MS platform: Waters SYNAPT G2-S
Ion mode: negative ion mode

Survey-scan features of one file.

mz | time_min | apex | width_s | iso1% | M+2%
145.062 | 0.70 | 1.2e3 | 20 | - | -
204.087 | 0.85 | 3.7e2 | 37 | - | -
181.037 | 0.90 | 1.1e3 | 24 | - | -
484.841 | 0.90 | 5.7e2 | 20 | - | -
216.034 | 0.98 | 1.0e3 | 15 | - | -
307.951 | 0.98 | 8.6e2 | 12 | - | -
152.895 | 0.98 | 7.5e2 | 16 | - | -
168.889 | 0.98 | 6.3e2 | 16 | - | -
180.912 | 0.98 | 5.8e2 | 53 | - | -
213.001 | 1.04 | 1.1e3 | 12 | - | -
280.988 | 1.04 | 9.1e2 | 20 | - | -
270.959 | 1.04 | 8.3e2 | 25 | - | -
292.958 | 1.04 | 8.3e2 | 16 | - | -
130.023 | 1.04 | 8.0e2 | 37 | - | -
289.936 | 1.04 | 6.4e2 | 25 | - | -
370.905 | 1.04 | 6.2e2 | 16 | - | -
418.987 | 1.04 | 6.0e2 | 15 | - | -
203.002 | 1.04 | 5.3e2 | 25 | - | -
217.976 | 1.04 | 5.3e2 | 32 | - | -
321.081 | 1.04 | 3.2e2 | 23 | - | -
365.008 | 1.10 | 9.5e2 | 28 | - | -
194.960 | 1.10 | 9.5e2 | 23 | - | -
195.032 | 1.10 | 9.4e2 | 28 | - | -
281.028 | 1.10 | 7.9e2 | 36 | - | -
314.940 | 1.10 | 5.0e2 | 25 | - | -
364.026 | 1.10 | 4.7e2 | 15 | - | -
130.051 | 1.10 | 3.8e2 | 28 | - | -
236.969 | 1.18 | 1.2e3 | 20 | - | -
172.991 | 1.18 | 8.9e2 | 20 | - | -
233.012 | 1.18 | 8.1e2 | 20 | - | -
186.929 | 1.18 | 7.5e2 | 40 | - | -
173.082 | 1.18 | 6.7e2 | 20 | - | -
127.051 | 1.24 | 1.2e3 | 16 | - | -
206.988 | 1.24 | 1.2e3 | 16 | - | -
317.051 | 1.24 | 1.1e3 | 20 | - | -
258.950 | 1.24 | 9.8e2 | 16 | - | -
286.104 | 1.24 | 9.7e2 | 12 | - | -
157.014 | 1.24 | 9.0e2 | 28 | - | -
140.047 | 1.24 | 8.3e2 | 16 | - | -
203.056 | 1.24 | 6.6e2 | 16 | - | -
218.012 | 1.24 | 5.8e2 | 41 | - | -
172.061 | 1.32 | 5.9e2 | 28 | - | -
169.012 | 1.32 | 4.2e2 | 28 | - | -
331.063 | 1.32 | 3.3e2 | 28 | - | -
331.087 | 1.32 | 1.9e2 | 28 | - | -
149.046 | 1.37 | 1.1e3 | 20 | - | -
206.977 | 1.37 | 6.8e2 | 36 | - | -
184.061 | 1.37 | 5.8e2 | 20 | - | -
171.028 | 1.45 | 1.1e3 | 20 | - | -
392.059 | 1.45 | 8.6e2 | 12 | - | -
280.028 | 1.45 | 7.6e2 | 20 | - | -
122.061 | 1.45 | 6.8e2 | 23 | - | -
365.071 | 1.45 | 6.0e2 | 48 | - | -
130.087 | 1.45 | 5.7e2 | 16 | - | -
234.006 | 1.45 | 5.1e2 | 16 | - | -
250.039 | 1.45 | 4.7e2 | 35 | - | -
338.994 | 1.45 | 4.7e2 | 23 | - | -
235.926 | 1.45 | 4.5e2 | 36 | - | -
397.037 | 1.45 | 3.9e2 | 32 | - | -
148.070 | 1.45 | 2.0e2 | 23 | - | -
194.049 | 1.57 | 1.1e3 | 15 | - | -
234.991 | 1.57 | 1.1e3 | 20 | - | -
252.054 | 1.57 | 1.0e3 | 23 | - | -
145.931 | 1.57 | 9.2e2 | 36 | - | -
130.966 | 1.57 | 4.9e2 | 28 | - | -
195.913 | 1.57 | 3.1e2 | 20 | - | -
230.115 | 1.65 | 1.0e3 | 32 | - | -
271.005 | 1.65 | 7.4e2 | 20 | - | -
269.078 | 1.65 | 6.6e2 | 23 | - | -
180.028 | 1.65 | 6.0e2 | 15 | - | -
186.077 | 1.65 | 5.9e2 | 45 | - | -
290.034 | 1.65 | 5.8e2 | 12 | - | -
112.986 | 1.65 | 4.1e2 | 32 | - | -
244.028 | 1.65 | 3.1e2 | 15 | - | -
446.141 | 1.78 | 9.1e2 | 20 | - | -
445.098 | 1.84 | 1.0e3 | 17 | - | -
277.094 | 1.84 | 8.5e2 | 17 | - | -
445.133 | 1.92 | 1.2e3 | 45 | - | -
227.055 | 1.92 | 1.2e3 | 42 | - | -
417.103 | 1.92 | 1.1e3 | 24 | - | -
273.061 | 1.92 | 1.1e3 | 32 | - | -
229.072 | 1.92 | 1.0e3 | 32 | - | -
245.064 | 1.92 | 6.8e2 | 37 | - | -
398.109 | 1.92 | 6.4e2 | 20 | - | -
169.050 | 1.98 | 1.1e3 | 42 | - | -
279.018 | 1.98 | 9.3e2 | 28 | - | -
331.067 | 1.98 | 7.6e2 | 15 | - | -
290.107 | 2.04 | 7.7e2 | 29 | - | -
457.135 | 2.04 | 6.1e2 | 29 | - | -
228.088 | 2.12 | 1.2e3 | 20 | - | -
411.093 | 2.12 | 1.0e3 | 20 | - | -
425.144 | 2.12 | 9.3e2 | 49 | - | -
147.046 | 2.12 | 7.3e2 | 66 | - | -
511.107 | 2.18 | 1.2e3 | 29 | - | -
441.142 | 2.18 | 1.1e3 | 24 | - | -
389.144 | 2.18 | 8.7e2 | 54 | - | -
467.118 | 2.26 | 1.0e3 | 52 | - | -
221.046 | 2.32 | 1.1e3 | 37 | - | -
431.227 | 2.32 | 8.7e2 | 40 | - | -
409.151 | 2.32 | 8.5e2 | 32 | - | -
319.139 | 2.32 | 7.7e2 | 74 | - | -
299.023 | 2.40 | 1.1e3 | 37 | - | -
441.136 | 2.40 | 9.9e2 | 20 | - | -
441.176 | 2.40 | 8.8e2 | 45 | - | -
175.040 | 2.40 | 8.3e2 | 32 | - | -
301.001 | 2.40 | 7.0e2 | 32 | - | -
479.118 | 2.40 | 6.2e2 | 32 | - | -
133.015 | 2.40 | 4.6e2 | 32 | - | -
235.060 | 2.46 | 1.1e3 | 37 | - | -
303.053 | 2.46 | 8.6e2 | 20 | - | -
219.066 | 2.52 | 1.1e3 | 32 | - | -
337.091 | 2.52 | 1.1e3 | 20 | - | -
369.118 | 2.52 | 9.5e2 | 49 | - | -
153.092 | 2.52 | 7.5e2 | 42 | - | -
375.165 | 2.52 | 7.3e2 | 49 | - | -
461.201 | 2.52 | 7.0e2 | 44 | - | -
453.139 | 2.52 | 6.7e2 | 64 | - | -
279.086 | 2.52 | 6.3e2 | 52 | - | -
249.077 | 2.52 | 5.6e2 | 65 | - | -
473.199 | 2.52 | 5.1e2 | 80 | - | -
425.165 | 2.60 | 7.9e2 | 29 | - | -
429.176 | 2.60 | 7.1e2 | 28 | - | -
343.049 | 2.60 | 7.0e2 | 24 | - | -
465.139 | 2.60 | 4.2e2 | 90 | - | -
391.161 | 2.66 | 6.6e2 | 37 | - | -
469.168 | 2.74 | 1.0e3 | 48 | - | -
292.122 | 2.74 | 1.0e3 | 32 | - | -
308.117 | 2.74 | 7.6e2 | 20 | - | -
269.012 | 2.74 | 7.1e2 | 53 | - | -
493.170 | 2.74 | 6.5e2 | 28 | - | -
443.153 | 2.74 | 5.2e2 | 85 | - | -
461.108 | 2.80 | 5.4e2 | 45 | - | -
361.057 | 2.88 | 1.2e3 | 33 | - | -
325.093 | 2.88 | 1.2e3 | 70 | - | -
309.132 | 2.88 | 7.2e2 | 48 | - | -
334.132 | 2.93 | 5.5e2 | 44 | - | -
213.113 | 2.99 | 6.3e2 | 25 | - | -
487.179 | 2.99 | 4.8e2 | 37 | - | -
121.029 | 2.99 | 3.6e2 | 25 | - | -
306.136 | 2.99 | 2.8e2 | 32 | - | -
381.027 | 3.07 | 1.2e3 | 17 | - | -
263.091 | 3.07 | 9.3e2 | 28 | - | -
441.135 | 3.07 | 6.2e2 | 25 | - | -
353.125 | 3.07 | 4.2e2 | 76 | - | -
469.128 | 3.13 | 1.2e3 | 23 | - | -
147.045 | 3.13 | 1.0e3 | 20 | - | -
221.081 | 3.13 | 1.0e3 | 25 | - | -
431.227 | 3.13 | 9.9e2 | 36 | - | -
247.060 | 3.13 | 9.1e2 | 37 | - | -
445.170 | 3.13 | 9.1e2 | 89 | - | -
315.180 | 3.13 | 6.8e2 | 45 | - | -
404.163 | 3.13 | 6.5e2 | 28 | - | -
493.227 | 3.13 | 4.9e2 | 28 | - | -
421.114 | 3.13 | 4.0e2 | 40 | - | -
419.099 | 3.13 | 3.6e2 | 76 | - | -
365.123 | 3.13 | 3.4e2 | 28 | - | -
261.077 | 3.21 | 4.8e2 | 25 | - | -
223.097 | 3.21 | 4.2e2 | 48 | - | -
131.035 | 3.21 | 4.1e2 | 36 | - | -
353.030 | 3.21 | 3.1e2 | 37 | - | -
393.118 | 3.27 | 1.1e3 | 40 | - | -
405.120 | 3.27 | 9.1e2 | 48 | - | -
256.119 | 3.27 | 8.3e2 | 35 | - | -
499.179 | 3.27 | 3.2e2 | 33 | - | -
541.265 | 3.35 | 5.7e2 | 28 | - | -
407.190 | 3.35 | 5.2e2 | 16 | - | -
423.126 | 3.35 | 5.0e2 | 57 | - | -
215.128 | 3.35 | 3.4e2 | 53 | - | -
351.107 | 3.35 | 2.7e2 | 25 | - | -
318.138 | 3.35 | 2.4e2 | 28 | - | -
507.147 | 3.41 | 1.2e3 | 25 | - | -
151.077 | 3.41 | 3.5e2 | 48 | - | -
403.106 | 3.41 | 2.7e2 | 25 | - | -
313.165 | 3.46 | 8.4e2 | 20 | - | -
451.123 | 3.46 | 7.1e2 | 73 | - | -
413.179 | 3.46 | 7.0e2 | 49 | - | -
445.182 | 3.46 | 5.4e2 | 48 | - | -
217.049 | 3.46 | 4.5e2 | 33 | - | -
451.119 | 3.54 | 1.2e3 | 35 | - | -
399.128 | 3.54 | 1.0e3 | 45 | - | -
269.139 | 3.54 | 7.6e2 | 56 | - | -
415.154 | 3.54 | 7.1e2 | 32 | - | -
349.092 | 3.54 | 4.9e2 | 12 | - | -
257.048 | 3.54 | 3.2e2 | 73 | - | -
254.920 | 3.54 | 2.6e2 | 28 | - | -
146.938 | 3.54 | 2.3e2 | 36 | - | -
349.183 | 3.54 | 2.2e2 | 40 | - | -
413.142 | 3.60 | 1.2e3 | 13 | - | -
342.004 | 3.60 | 9.9e2 | 16 | - | -
311.023 | 3.60 | 4.4e2 | 56 | - | -
483.150 | 3.60 | 4.3e2 | 28 | - | -
270.139 | 3.60 | 3.2e2 | 16 | - | -
313.039 | 3.68 | 9.3e2 | 28 | - | -
455.189 | 3.68 | 6.2e2 | 25 | - | -
421.112 | 3.68 | 6.1e2 | 33 | - | -
186.930 | 3.68 | 3.6e2 | 93 | - | -
443.097 | 3.68 | 2.8e2 | 33 | - | -
171.102 | 3.74 | 5.7e2 | 23 | - | -
467.117 | 3.82 | 3.3e2 | 40 | - | -
455.151 | 3.82 | 3.2e2 | 40 | - | -
384.935 | 3.82 | 2.5e2 | 40 | - | -
229.144 | 3.87 | 8.7e2 | 28 | - | -
345.119 | 3.87 | 5.1e2 | 33 | - | -
463.124 | 3.87 | 2.8e2 | 52 | - | -
181.087 | 3.87 | 2.7e2 | 23 | - | -
513.192 | 3.87 | 2.7e2 | 48 | - | -
437.143 | 3.87 | 2.3e2 | 40 | - | -
377.143 | 3.93 | 1.1e3 | 15 | - | -
227.129 | 3.93 | 8.5e2 | 53 | - | -
475.123 | 3.93 | 3.4e2 | 32 | - | -
499.214 | 3.93 | 3.2e2 | 49 | - | -
254.927 | 3.93 | 2.9e2 | 28 | - | -
389.217 | 4.01 | 9.1e2 | 16 | - | -
479.116 | 4.01 | 6.9e2 | 40 | - | -
283.118 | 4.01 | 6.7e2 | 28 | - | -
495.109 | 4.01 | 5.5e2 | 20 | - | -
423.128 | 4.01 | 4.9e2 | 36 | - | -
176.028 | 4.01 | 4.3e2 | 48 | - | -
389.180 | 4.01 | 3.9e2 | 40 | - | -
316.123 | 4.01 | 3.1e2 | 56 | - | -
497.105 | 4.01 | 2.0e2 | 28 | - | -
457.134 | 4.07 | 1.2e3 | 20 | - | -
287.149 | 4.07 | 1.0e3 | 25 | - | -
343.086 | 4.07 | 8.0e2 | 20 | - | -
309.132 | 4.07 | 4.9e2 | 25 | - | -
205.050 | 4.07 | 4.8e2 | 28 | - | -
322.132 | 4.07 | 4.4e2 | 36 | - | -
407.136 | 4.07 | 3.9e2 | 76 | - | -
239.093 | 4.07 | 3.7e2 | 28 | - | -
469.169 | 4.15 | 1.1e3 | 16 | - | -
459.186 | 4.15 | 3.8e2 | 84 | - | -
285.171 | 4.15 | 3.6e2 | 28 | - | -
227.002 | 4.21 | 9.0e2 | 32 | - | -
212.000 | 4.21 | 3.5e2 | 53 | - | -
349.186 | 4.21 | 3.5e2 | 25 | - | -
217.087 | 4.21 | 2.7e2 | 28 | - | -
164.927 | 4.21 | 2.6e2 | 32 | - | -
539.247 | 4.28 | 1.1e3 | 32 | - | -
389.144 | 4.28 | 9.4e2 | 32 | - | -
311.113 | 4.28 | 5.3e2 | 23 | - | -
432.196 | 4.28 | 3.6e2 | 36 | - | -
289.109 | 4.28 | 2.8e2 | 28 | - | -
308.098 | 4.28 | 2.3e2 | 43 | - | -
259.028 | 4.34 | 9.1e2 | 36 | - | -
153.092 | 4.34 | 8.6e2 | 40 | - | -
415.199 | 4.34 | 3.9e2 | 40 | - | -
102.957 | 4.34 | 3.2e2 | 112 | - | -
565.226 | 4.40 | 1.1e3 | 23 | - | -
383.169 | 4.40 | 9.9e2 | 15 | - | -
395.134 | 4.40 | 2.3e2 | 45 | - | -
397.000 | 4.40 | 2.1e2 | 36 | - | -
521.165 | 4.40 | 1.9e2 | 25 | - | -
365.084 | 4.48 | 1.1e3 | 33 | - | -
377.181 | 4.48 | 9.7e2 | 21 | - | -
453.173 | 4.48 | 8.4e2 | 35 | - | -
475.218 | 4.48 | 6.5e2 | 25 | - | -
289.165 | 4.48 | 4.8e2 | 36 | - | -
339.866 | 4.48 | 3.6e2 | 28 | - | -
254.917 | 4.48 | 3.1e2 | 53 | - | -
167.071 | 4.48 | 2.8e2 | 48 | - | -
167.918 | 4.54 | 2.6e2 | 116 | - | -
334.132 | 4.62 | 1.2e3 | 25 | - | -
367.136 | 4.62 | 1.1e3 | 33 | - | -
157.013 | 4.62 | 6.3e2 | 28 | - | -
511.254 | 4.62 | 2.5e2 | 28 | - | -
351.215 | 4.67 | 4.4e2 | 20 | - | -
455.151 | 4.75 | 4.0e2 | 32 | - | -
206.973 | 4.75 | 2.9e2 | 76 | - | -
431.191 | 4.81 | 9.1e2 | 33 | - | -
449.202 | 4.81 | 8.1e2 | 20 | - | -
310.931 | 4.81 | 4.5e2 | 81 | - | -
143.935 | 4.81 | 3.2e2 | 125 | - | -
307.028 | 4.81 | 2.6e2 | 33 | - | -
514.888 | 4.81 | 1.6e2 | 35 | - | -
387.164 | 4.87 | 9.6e2 | 61 | - | -
565.089 | 4.87 | 8.3e2 | 45 | - | -
457.167 | 4.87 | 3.4e2 | 33 | - | -
581.049 | 4.87 | 2.8e2 | 36 | - | -
150.915 | 4.87 | 2.4e2 | 79 | - | -
355.138 | 4.87 | 1.7e2 | 32 | - | -
183.103 | 4.95 | 8.2e2 | 20 | - | -
273.075 | 4.95 | 6.2e2 | 20 | - | -
305.125 | 4.95 | 1.4e2 | 25 | - | -
361.150 | 5.01 | 1.1e3 | 28 | - | -
315.179 | 5.01 | 4.6e2 | 31 | - | -
137.097 | 5.01 | 3.8e2 | 36 | - | -
520.910 | 5.01 | 3.7e2 | 56 | - | -
457.205 | 5.01 | 1.9e2 | 23 | - | -
407.846 | 5.01 | 1.9e2 | 44 | - | -
481.242 | 5.08 | 1.2e3 | 28 | - | -
535.215 | 5.08 | 1.1e3 | 16 | - | -
179.071 | 5.08 | 9.3e2 | 16 | - | -
263.005 | 5.08 | 8.0e2 | 20 | - | -
397.859 | 5.08 | 4.9e2 | 56 | - | -
378.918 | 5.08 | 4.7e2 | 64 | - | -
347.208 | 5.08 | 3.0e2 | 31 | - | -
317.124 | 5.08 | 2.7e2 | 36 | - | -
297.900 | 5.08 | 2.0e2 | 31 | - | -
411.127 | 5.14 | 7.5e2 | 20 | - | -
254.917 | 5.14 | 3.2e2 | 33 | - | -
161.925 | 5.14 | 1.9e2 | 36 | - | -
635.057 | 5.22 | 1.2e3 | 23 | - | -
576.018 | 5.22 | 1.1e3 | 36 | - | -
225.023 | 5.22 | 6.6e2 | 15 | - | -
346.132 | 5.22 | 5.6e2 | 25 | - | -
243.879 | 5.22 | 5.0e2 | 119 | - | -
445.167 | 5.22 | 3.7e2 | 28 | - | -
375.876 | 5.22 | 3.4e2 | 68 | - | -
377.085 | 5.28 | 1.1e3 | 20 | - | -
317.880 | 5.28 | 5.1e2 | 69 | - | -
393.079 | 5.28 | 5.1e2 | 16 | - | -
452.922 | 5.28 | 4.3e2 | 59 | - | -
271.874 | 5.28 | 3.7e2 | 69 | - | -
365.886 | 5.28 | 3.4e2 | 92 | - | -
304.913 | 5.28 | 3.1e2 | 79 | - | -
187.942 | 5.28 | 1.8e2 | 31 | - | -
154.947 | 5.28 | 1.8e2 | 23 | - | -
446.904 | 5.28 | 1.7e2 | 23 | - | -
195.913 | 5.34 | 1.0e3 | 79 | - | -
316.947 | 5.34 | 8.5e2 | 64 | - | -
257.138 | 5.34 | 3.2e2 | 25 | - | -
273.044 | 5.41 | 9.9e2 | 23 | - | -
151.923 | 5.41 | 9.6e2 | 219 | - | -
146.961 | 5.41 | 8.8e2 | 96 | - | -
107.050 | 5.41 | 2.4e2 | 48 | - | -
102.971 | 5.41 | 2.3e2 | 44 | - | -
481.243 | 5.47 | 1.0e3 | 16 | - | -
242.943 | 5.47 | 1.0e3 | 61 | - | -
497.165 | 5.47 | 9.6e2 | 33 | - | -
274.111 | 5.47 | 7.8e2 | 31 | - | -
451.157 | 5.55 | 1.0e3 | 16 | - | -
289.885 | 5.55 | 8.6e2 | 43 | - | -
180.973 | 5.55 | 8.2e2 | 76 | - | -
283.049 | 5.55 | 7.8e2 | 25 | - | -
181.087 | 5.55 | 7.4e2 | 16 | - | -
384.934 | 5.55 | 5.3e2 | 72 | - | -
397.114 | 5.55 | 3.2e2 | 40 | - | -
194.905 | 5.55 | 3.2e2 | 192 | - | -
313.164 | 5.55 | 3.1e2 | 25 | - | -
211.907 | 5.55 | 2.4e2 | 28 | - | -
239.002 | 5.61 | 1.1e3 | 12 | - | -
149.908 | 5.61 | 3.9e2 | 45 | - | -
163.941 | 5.61 | 2.5e2 | 127 | - | -
307.118 | 5.61 | 1.5e2 | 25 | - | -
449.202 | 5.69 | 9.7e2 | 28 | - | -
385.111 | 5.74 | 9.6e2 | 16 | - | -
381.118 | 5.74 | 8.9e2 | 28 | - | -
241.018 | 5.74 | 7.6e2 | 23 | - | -
349.202 | 5.74 | 4.6e2 | 36 | - | -
254.925 | 5.74 | 3.5e2 | 72 | - | -
467.148 | 5.74 | 3.5e2 | 36 | - | -
449.106 | 5.74 | 2.3e2 | 28 | - | -
164.927 | 5.74 | 2.3e2 | 68 | - | -
379.140 | 5.74 | 2.1e2 | 36 | - | -
451.156 | 5.80 | 1.2e3 | 20 | - | -
375.164 | 5.80 | 9.4e2 | 41 | - | -
207.931 | 5.80 | 5.4e2 | 161 | - | -
146.938 | 5.80 | 3.8e2 | 25 | - | -
371.899 | 5.80 | 3.6e2 | 88 | - | -
420.839 | 5.80 | 2.5e2 | 84 | - | -
240.904 | 5.80 | 2.5e2 | 33 | - | -
455.154 | 5.88 | 1.1e3 | 20 | - | -
423.128 | 5.88 | 1.1e3 | 28 | - | -
461.143 | 5.88 | 9.4e2 | 25 | - | -
343.176 | 5.88 | 5.5e2 | 25 | - | -
313.129 | 5.88 | 4.3e2 | 33 | - | -
199.134 | 5.94 | 1.0e3 | 20 | - | -
309.134 | 5.94 | 7.8e2 | 37 | - | -
471.186 | 5.94 | 7.0e2 | 36 | - | -
483.187 | 5.94 | 6.9e2 | 28 | - | -
369.065 | 5.94 | 5.0e2 | 28 | - | -
507.146 | 6.02 | 1.1e3 | 36 | - | -
405.211 | 6.02 | 8.7e2 | 20 | - | -
435.129 | 6.02 | 4.2e2 | 28 | - | -
449.143 | 6.08 | 9.2e2 | 45 | - | -
475.158 | 6.08 | 7.3e2 | 52 | - | -
493.206 | 6.08 | 6.7e2 | 33 | - | -
317.125 | 6.08 | 6.4e2 | 28 | - | -
227.128 | 6.08 | 5.4e2 | 17 | - | -
363.202 | 6.08 | 5.2e2 | 20 | - | -
435.222 | 6.08 | 4.3e2 | 32 | - | -
447.128 | 6.08 | 4.1e2 | 44 | - | -
444.194 | 6.08 | 3.9e2 | 32 | - | -
249.112 | 6.08 | 3.8e2 | 21 | - | -
421.151 | 6.08 | 3.8e2 | 21 | - | -
345.191 | 6.08 | 3.8e2 | 42 | - | -
425.143 | 6.16 | 1.1e3 | 25 | - | -
307.117 | 6.16 | 8.3e2 | 40 | - | -
233.081 | 6.16 | 7.9e2 | 40 | - | -
211.098 | 6.16 | 7.7e2 | 28 | - | -
457.170 | 6.16 | 7.2e2 | 36 | - | -
429.138 | 6.16 | 5.2e2 | 43 | - | -
449.237 | 6.16 | 4.9e2 | 35 | - | -
357.191 | 6.16 | 4.3e2 | 62 | - | -
283.154 | 6.16 | 3.7e2 | 32 | - | -
475.217 | 6.22 | 1.2e3 | 53 | - | -
163.076 | 6.22 | 1.1e3 | 20 | - | -
473.202 | 6.22 | 8.8e2 | 28 | - | -
357.154 | 6.22 | 8.7e2 | 37 | - | -
360.148 | 6.22 | 8.0e2 | 28 | - | -
